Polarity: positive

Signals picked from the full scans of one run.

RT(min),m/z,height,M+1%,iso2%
17.46,633.575,4.8e1,-,-
17.46,658.587,4.4e1,-,-
17.46,961.508,3.7e1,-,-
17.46,573.477,2.9e1,-,-
17.46,518.439,2.1e1,-,-
17.47,666.642,5.1e1,-,-
17.47,692.662,4.3e1,-,-
17.47,631.552,3.9e1,-,-
17.47,577.510,3.9e1,-,-
17.47,642.542,3.4e1,-,-
17.47,506.448,2.8e1,-,-
17.47,689.629,2.5e1,-,-
17.47,103.961,1.7e1,-,-
17.47,484.458,1.6e1,-,-
17.48,644.571,6.1e1,-,-
17.48,674.604,6.0e1,-,-
17.48,522.470,4.2e1,-,-
17.48,649.605,4.0e1,-,-
17.48,498.475,2.7e1,-,-
17.48,537.886,1.7e1,-,-
17.49,552.511,7.3e1,-,-
17.49,534.464,4.7e1,-,-
17.49,651.610,4.2e1,-,-
17.49,614.514,3.8e1,-,-
17.49,686.606,3.3e1,-,-
17.49,712.637,2.6e1,-,-
17.49,530.815,1.9e1,-,-
17.50,624.596,6.7e1,-,-
17.50,596.570,6.5e1,52,-
17.50,602.518,6.0e1,-,-
17.50,574.498,5.3e1,-,-
17.50,716.642,3.4e1,-,-
17.50,665.629,3.3e1,-,-
17.50,661.599,3.1e1,-,-
17.50,547.464,3.1e1,-,-
17.50,960.483,3.0e1,-,-
17.50,612.491,2.2e1,-,-
17.50,564.514,7.4e1,-,-
17.50,582.544,7.2e1,47,-
17.50,678.640,5.3e1,59,-
17.50,656.560,4.4e1,-,-
17.50,589.494,3.2e1,-,-
17.50,487.350,2.1e1,-,-
17.50,508.912,1.5e1,-,-
17.50,170.095,1.4e1,-,-
17.51,566.526,7.4e1,-,-
17.51,610.581,7.0e1,-,-
17.51,595.562,4.5e1,-,-
17.51,702.643,4.1e1,-,-
17.51,628.543,3.8e1,-,-
17.51,675.598,3.2e1,-,-
17.51,401.914,2.9e1,-,-
17.51,734.724,2.9e1,-,-
17.51,599.485,2.7e1,-,-
17.52,550.500,6.7e1,50,-
17.52,688.616,5.4e1,-,-
17.52,684.574,4.2e1,-,-
17.52,469.907,3.8e1,-,-
17.52,496.461,2.7e1,-,-
17.52,746.678,1.9e1,-,-
17.52,514.496,1.8e1,-,-
17.53,265.954,7.9e1,-,-
17.53,672.590,5.2e1,-,-
17.53,524.484,4.7e1,-,-
17.53,560.474,4.4e1,-,-
17.53,603.518,4.0e1,-,-
17.53,684.587,3.2e1,-,-
17.53,547.457,2.7e1,-,-
17.53,773.758,1.6e1,-,-
17.54,660.588,6.6e1,-,-
17.54,538.505,6.6e1,-,-
17.54,581.545,5.2e1,-,-
17.54,508.450,3.5e1,-,-
17.54,714.631,3.5e1,-,-
17.54,615.504,2.7e1,-,-
17.54,478.416,1.4e1,-,-
17.55,632.562,7.8e1,61,-
17.55,1021.568,6.4e1,-,-
17.55,587.485,3.4e1,-,-
17.55,523.470,2.8e1,-,-
17.55,552.519,7.2e1,57,87
17.55,646.581,7.2e1,-,-
17.55,554.533,6.5e1,43,-
17.55,652.617,5.5e1,-,-
17.55,102.097,2.1e1,-,-
17.56,537.481,4.9e1,-,-
17.56,663.610,4.1e1,-,-
17.56,575.494,4.0e1,-,-
17.56,589.511,2.9e1,-,-
17.56,519.423,2.0e1,-,-
17.56,124.092,1.5e1,-,-
17.57,593.539,4.9e1,-,-
17.57,441.282,4.9e1,-,-
17.57,563.495,4.5e1,-,-
17.57,494.446,2.8e1,-,-
17.57,960.517,2.7e1,-,-
17.57,766.676,1.8e1,-,-
17.57,236.973,1.8e1,-,-
17.58,648.591,5.8e1,-,-
17.58,542.529,2.2e1,-,-
17.59,686.600,3.6e1,-,-
17.59,670.571,3.2e1,-,-
17.59,520.452,3.2e1,-,-
17.59,215.122,3.1e1,-,-
17.59,700.613,3.1e1,-,-
17.59,257.136,1.5e1,-,-
17.59,782.128,1.5e1,-,-
17.60,129.992,5.2e1,-,-
17.60,471.073,4.9e1,-,-
17.60,102.132,4.2e1,-,-
17.60,597.580,2.7e1,-,-
17.60,519.434,2.2e1,-,-
17.61,607.539,5.1e1,-,-
17.61,473.199,3.4e1,-,-
17.61,495.181,2.2e1,-,-
17.61,740.639,1.8e1,-,-
17.61,568.537,5.2e1,-,-
17.61,536.478,4.3e1,-,-
17.61,609.557,4.2e1,-,-
17.61,186.144,3.1e1,-,-
17.61,105.960,3.0e1,-,-
17.61,960.497,2.0e1,-,-
17.61,841.738,1.9e1,-,-
17.62,469.899,7.8e1,-,-
17.62,413.248,4.2e1,-,-
17.62,486.233,4.1e1,-,-
17.62,495.189,3.0e1,-,-
17.62,197.975,2.0e1,-,-
17.63,650.605,5.8e1,-,-
17.63,562.503,4.3e1,-,-
17.63,622.390,3.8e1,-,-
17.63,1006.687,3.4e1,-,-
17.63,526.503,2.6e1,-,-
17.63,583.567,2.4e1,-,-
17.64,822.462,5.4e1,-,-
17.64,401.919,5.3e1,-,-
17.64,633.556,3.3e1,-,-
17.64,649.604,3.0e1,-,-
17.65,870.711,4.0e1,-,-
17.65,959.480,3.7e1,-,-
17.65,656.568,3.0e1,-,-
17.65,510.465,2.8e1,-,-
17.65,598.782,2.2e1,-,-
17.65,499.872,1.4e1,-,-
17.66,574.491,4.7e1,-,-
17.66,871.733,1.6e1,-,-
17.66,821.477,7.1e1,-,-
17.66,959.497,2.9e1,-,-
17.66,700.622,2.9e1,-,-
17.66,1421.696,2.8e1,-,-
17.66,508.458,2.7e1,-,-
17.66,1489.581,1.8e1,-,-
17.67,741.817,6.4e1,-,-
17.67,1178.684,5.5e1,-,-
17.67,1021.556,4.9e1,-,-
17.67,1022.576,4.3e1,-,-
17.67,1450.570,2.9e1,-,-
17.67,1346.546,2.7e1,-,-
17.67,718.649,2.2e1,-,-
17.67,1353.651,2.2e1,-,-
17.67,102.096,1.8e1,-,-
17.68,1042.721,8.1e1,-,-
17.68,605.855,5.4e1,-,-
17.68,1142.647,3.7e1,-,-
17.68,698.592,2.9e1,-,-
17.68,546.460,2.3e1,-,-
17.68,421.310,1.5e1,-,-
17.69,636.602,7.0e1,61,75
17.69,809.795,5.6e1,-,-
17.69,632.568,4.8e1,-,-
17.69,1246.668,4.6e1,-,-
17.69,945.756,4.5e1,-,-
17.69,1013.751,3.7e1,-,-
17.69,1314.624,3.2e1,-,-
17.69,702.619,3.0e1,-,-
17.69,129.988,2.8e1,-,-
17.69,610.428,2.1e1,-,-
17.69,1058.689,1.6e1,-,-
17.69,1194.635,1.4e1,-,-
17.70,1110.695,6.7e1,-,-
17.70,664.637,6.2e1,41,59
17.70,802.726,6.1e1,-,-
17.70,537.876,4.6e1,-,-
17.70,1210.620,3.7e1,-,-
17.70,647.578,3.5e1,-,-
17.70,1149.704,3.4e1,-,-
17.70,1278.608,3.4e1,-,-
17.70,600.518,3.2e1,-,-
17.70,659.580,2.6e1,-,-
17.70,431.896,2.4e1,-,-
17.70,1008.713,1.7e1,-,-
17.71,616.544,4.8e1,49,-
17.71,273.158,3.8e1,-,-
17.71,1142.615,2.7e1,-,-
17.71,771.801,2.3e1,-,-
17.71,1222.636,2.2e1,-,-
17.71,518.421,1.9e1,-,-
17.71,494.443,1.8e1,-,-
17.71,545.446,1.7e1,-,-
17.71,1144.673,1.4e1,-,-
17.72,650.592,7.2e1,49,-
17.72,1221.615,3.1e1,-,-
17.72,1382.597,3.0e1,-,-
17.72,939.712,1.6e1,-,-
17.72,517.417,1.4e1,-,-
17.72,673.838,5.6e1,-,-
17.72,568.550,5.3e1,-,-
17.72,821.462,4.4e1,-,-
17.72,558.455,2.7e1,-,-
17.72,601.507,2.6e1,-,-
17.72,687.613,2.2e1,-,-
17.72,1482.562,2.0e1,-,-
17.73,674.613,5.2e1,-,-
17.73,870.705,4.9e1,-,-
17.73,690.631,4.7e1,-,-
17.73,877.768,4.4e1,-,-
17.73,593.539,4.2e1,-,-
17.73,1246.649,3.9e1,-,-
17.73,591.519,3.7e1,-,-
17.73,486.231,3.6e1,-,-
17.73,706.670,3.2e1,-,-
17.73,508.888,1.5e1,-,-
17.73,378.882,1.4e1,-,-
17.73,582.828,1.4e1,-,-
17.74,580.539,7.5e1,-,-
17.74,714.646,3.2e1,-,-
17.74,730.668,2.5e1,-,-
17.74,446.864,2.4e1,-,-
17.74,242.917,2.3e1,-,-
17.74,712.606,1.9e1,-,-
17.74,326.870,1.8e1,-,-
17.75,604.544,6.7e1,-,-
17.75,662.617,6.5e1,-,-
17.75,596.566,6.1e1,-,-
17.75,734.740,6.1e1,-,-
17.75,537.883,5.2e1,-,-
17.75,658.572,4.7e1,-,-
17.75,522.471,3.6e1,-,-
17.75,1006.667,3.6e1,-,-
17.75,542.539,1.7e1,-,-
17.76,650.605,7.0e1,-,-
17.76,604.536,7.0e1,-,-
17.76,660.599,5.7e1,-,-
17.76,605.532,4.7e1,113,-
17.76,548.474,4.5e1,-,-
17.76,595.554,3.9e1,-,-
17.76,716.654,2.5e1,-,-
17.76,496.444,2.4e1,-,-
17.76,533.456,2.4e1,-,-
17.76,848.795,1.7e1,-,-
17.76,514.833,1.4e1,-,-
17.77,634.583,8.4e1,58,-
17.77,552.511,6.0e1,-,-
17.77,576.508,5.8e1,60,-
17.77,551.494,3.7e1,-,-
17.77,534.465,3.6e1,-,-
17.77,704.649,3.5e1,-,-
17.77,567.528,3.3e1,-,-
17.77,569.551,2.5e1,-,-
17.77,657.533,2.3e1,-,-
17.77,555.527,2.1e1,-,-
17.77,803.714,1.7e1,-,-
17.77,622.587,7.5e1,-,-
17.77,632.572,7.3e1,-,-
17.77,580.546,6.4e1,-,-
17.77,540.513,4.4e1,-,-
17.77,574.491,3.7e1,-,-
17.77,571.438,2.5e1,-,-
17.78,662.605,6.2e1,-,-
17.78,688.637,4.2e1,-,-
17.78,560.478,4.1e1,-,-
17.80,686.610,5.3e1,-,-
17.82,308.881,7.5e1,-,-
17.82,190.979,5.3e1,-,-
17.83,271.881,8.1e1,-,-
17.83,270.881,7.5e1,-,-
17.83,341.894,6.8e1,-,-
17.83,538.165,6.1e1,-,-
17.83,140.958,5.6e1,-,-
17.83,420.776,4.4e1,-,-
17.83,314.881,3.2e1,-,-
17.83,183.960,3.5e1,-,-
17.83,240.888,3.3e1,-,-
17.83,399.800,2.9e1,-,-
17.83,262.849,2.5e1,-,-
17.84,126.970,4.1e1,-,-
17.84,108.966,2.6e1,-,-
17.85,274.856,7.6e1,-,-
17.85,158.006,6.2e1,-,-
17.86,328.878,2.8e1,-,-
17.86,139.472,1.9e1,-,-
17.86,401.799,1.4e1,-,-
17.87,165.984,6.4e1,-,-
17.87,253.905,6.1e1,-,-
17.87,458.709,3.1e1,-,-
17.87,130.013,2.8e1,-,-
17.88,354.817,4.4e1,-,-
17.88,314.805,3.3e1,-,-
17.88,212.879,3.0e1,-,-
17.88,313.801,8.2e1,-,-
17.89,172.957,7.8e1,-,-
17.89,239.884,7.4e1,-,-
17.89,133.931,2.6e1,-,-
17.89,102.022,2.3e1,-,-
17.90,156.970,4.3e1,-,-
17.90,291.855,1.6e1,-,-
17.91,124.962,2.3e1,-,-
17.92,420.767,4.5e1,-,-
17.92,158.003,4.1e1,-,-
17.94,159.970,7.6e1,-,-
17.94,275.882,4.2e1,-,-
17.94,494.779,3.2e1,-,-
17.94,117.943,2.6e1,-,-
17.94,163.994,2.5e1,-,-
17.94,137.994,1.7e1,-,-
17.94,136.466,1.5e1,-,-
17.94,169.981,6.2e1,-,-
17.94,299.893,4.1e1,-,-
17.94,363.778,4.1e1,-,-
17.94,512.794,2.9e1,-,-
17.94,127.974,2.1e1,-,-
17.95,112.964,5.8e1,-,-
17.95,408.769,5.1e1,-,-
17.95,110.524,3.7e1,-,-
17.96,109.025,1.7e1,-,-
17.97,187.957,1.6e1,-,-
17.97,199.983,1.5e1,-,-
17.97,140.999,1.4e1,-,-
17.98,169.975,5.8e1,-,-
17.99,300.888,2.1e1,-,-
17.99,130.006,1.4e1,-,-
17.99,171.993,6.6e1,-,-
17.99,263.863,2.5e1,-,-
18.00,144.987,2.9e1,-,-
18.00,153.949,1.9e1,-,-
18.01,293.842,3.4e1,-,-
18.02,193.919,8.1e1,-,-
18.02,275.885,4.1e1,-,-
18.02,165.451,3.4e1,-,-
18.02,127.459,1.8e1,-,-
18.02,117.938,1.7e1,-,-
18.03,334.857,5.6e1,-,-
18.04,310.839,3.8e1,-,-
18.04,455.741,2.9e1,-,-
18.04,146.984,1.9e1,-,-
18.04,203.391,1.7e1,-,-
18.05,234.942,7.9e1,-,-
18.05,146.978,2.4e1,-,-
18.05,125.474,1.7e1,-,-
18.06,287.879,7.2e1,-,-
18.06,414.725,4.1e1,-,-
18.06,149.956,2.8e1,-,-
18.06,143.042,1.5e1,-,-
18.06,102.019,1.4e1,-,-
18.07,270.881,1.6e1,-,-
18.08,223.908,1.9e1,-,-
18.09,338.833,4.5e1,-,-
18.09,131.973,2.5e1,-,-
18.10,455.733,1.7e1,-,-
18.10,271.892,1.3e1,-,-
18.10,142.965,7.9e1,-,-
18.10,134.479,1.4e1,-,-
18.11,165.449,3.8e1,-,-
18.12,117.940,1.8e1,-,-
18.13,408.768,4.2e1,-,-
18.13,259.877,3.5e1,-,-
18.13,158.006,2.2e1,-,-
18.13,509.689,1.8e1,-,-
18.14,114.972,7.3e1,-,-
18.14,143.966,4.5e1,-,-
18.15,414.732,3.6e1,-,-
18.15,263.859,3.6e1,-,-
18.15,110.524,1.6e1,-,-
18.16,287.880,7.6e1,17,-
18.16,363.773,4.0e1,-,-
18.16,410.752,2.7e1,-,-
18.16,126.970,1.6e1,-,-
18.16,137.989,1.5e1,-,-
18.17,193.921,6.5e1,-,-
18.18,139.968,6.7e1,-,-
18.19,183.984,1.5e1,-,-
18.20,165.448,2.8e1,-,-
18.21,159.969,5.8e1,-,-
18.21,145.958,1.5e1,-,-
18.22,111.022,2.8e1,-,-
18.23,275.884,2.0e1,-,-
18.23,415.740,1.5e1,-,-
18.25,117.941,2.7e1,-,-
18.25,318.793,1.6e1,-,-
18.25,131.934,1.5e1,-,-
18.26,144.987,1.6e1,-,-
18.26,125.970,1.3e1,-,-
18.27,139.971,6.9e1,-,-
18.27,182.980,5.9e1,-,-
18.28,143.963,4.9e1,-,-
18.29,140.962,1.8e1,-,-
18.31,186.958,5.0e1,-,-
18.31,117.943,3.1e1,-,-
18.31,112.961,2.5e1,-,-
18.31,111.025,2.4e1,-,-
